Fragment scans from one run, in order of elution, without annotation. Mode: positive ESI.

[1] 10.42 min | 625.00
429.3181 100
473.3442 79
487.3406 65
438.2867 65
443.3304 46
385.2923 44
399.3087 39
438.7892 33
517.3710 26
355.2817 23
430.3214 23
531.3854 22
474.3488 17
98.9614 16

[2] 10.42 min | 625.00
429.3185 100
473.3446 79
438.2867 58
487.3339 56
443.3312 45
399.3076 40
385.2925 37
517.3707 30
438.7879 25
355.2821 23
531.3837 22
430.3218 21
561.3973 17
575.4124 17

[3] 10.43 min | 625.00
429.3184 100
473.3444 76
487.3394 70
438.2866 52
399.3075 45
443.3332 43
517.3703 41
385.2919 33
355.2817 24
438.7882 23
430.3214 22
531.3843 22
561.3971 21
309.2031 19

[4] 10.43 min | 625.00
429.3187 100
473.3445 78
487.3416 66
517.3705 49
438.2867 48
399.3074 48
443.3338 47
385.2918 28
531.3814 27
355.2819 26
561.3954 26
309.2041 22
438.7883 22
430.3216 21

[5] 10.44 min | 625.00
429.3182 100
473.3443 79
487.3469 63
517.3704 56
399.3073 55
443.3336 49
438.2864 45
561.3961 37
531.3796 32
355.2813 27
309.2036 23
385.2918 22
575.4120 20
430.3206 20

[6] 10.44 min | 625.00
429.3188 100
473.3448 83
517.3709 62
399.3082 62
443.3339 56
531.3738 50
487.3565 48
561.3967 43
438.2870 42
355.2820 33
425.2152 31
575.4120 24
309.2041 24
438.7902 21

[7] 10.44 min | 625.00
429.3186 100
473.3445 96
443.3337 72
399.3074 70
425.2152 69
517.3710 67
487.3561 58
561.3970 56
531.3631 49
438.2872 40
355.2817 37
575.4105 31
531.3870 28
605.4232 26

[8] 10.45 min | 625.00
425.2149 100
473.3450 89
429.3188 76
443.3341 70
399.3079 66
517.3710 61
531.3726 58
487.3582 53
561.3972 50
355.2820 36
438.2866 33
575.4103 30
605.4236 26
133.0869 20

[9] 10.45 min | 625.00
425.2148 100
473.3445 58
443.3339 50
429.3188 48
399.3075 44
517.3709 39
487.3596 35
561.3974 34
531.3618 27
575.4081 25
355.2818 22
438.2872 22
365.1939 22
605.4233 20

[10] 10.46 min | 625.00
425.2141 100
473.3447 44
443.3336 43
399.3079 35
531.3748 32
517.3707 31
429.3183 30
487.3594 28
561.3970 26
365.1938 23
575.4050 21
426.2179 20
605.4230 18
355.2814 18

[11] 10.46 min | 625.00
425.2145 100
443.3337 38
473.3443 32
399.3075 28
517.3710 28
487.3600 27
531.3776 24
561.3969 22
365.1940 22
575.4029 21
429.3181 21
426.2180 21
605.4230 15
341.2663 15

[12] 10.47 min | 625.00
425.2144 100
443.3340 38
399.3076 28
487.3597 28
473.3448 27
517.3706 26
341.2664 25
575.4016 22
531.3822 21
365.1932 20
426.2179 20
561.3967 20
429.3182 17
605.4227 15

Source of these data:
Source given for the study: cover crops
Preparation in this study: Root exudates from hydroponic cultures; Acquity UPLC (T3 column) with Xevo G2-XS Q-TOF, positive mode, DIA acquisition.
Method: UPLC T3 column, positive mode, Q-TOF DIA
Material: root exudate
Setting: hydroponic
Dataset: CoverCrop RootExudates LCMS/MS DIA
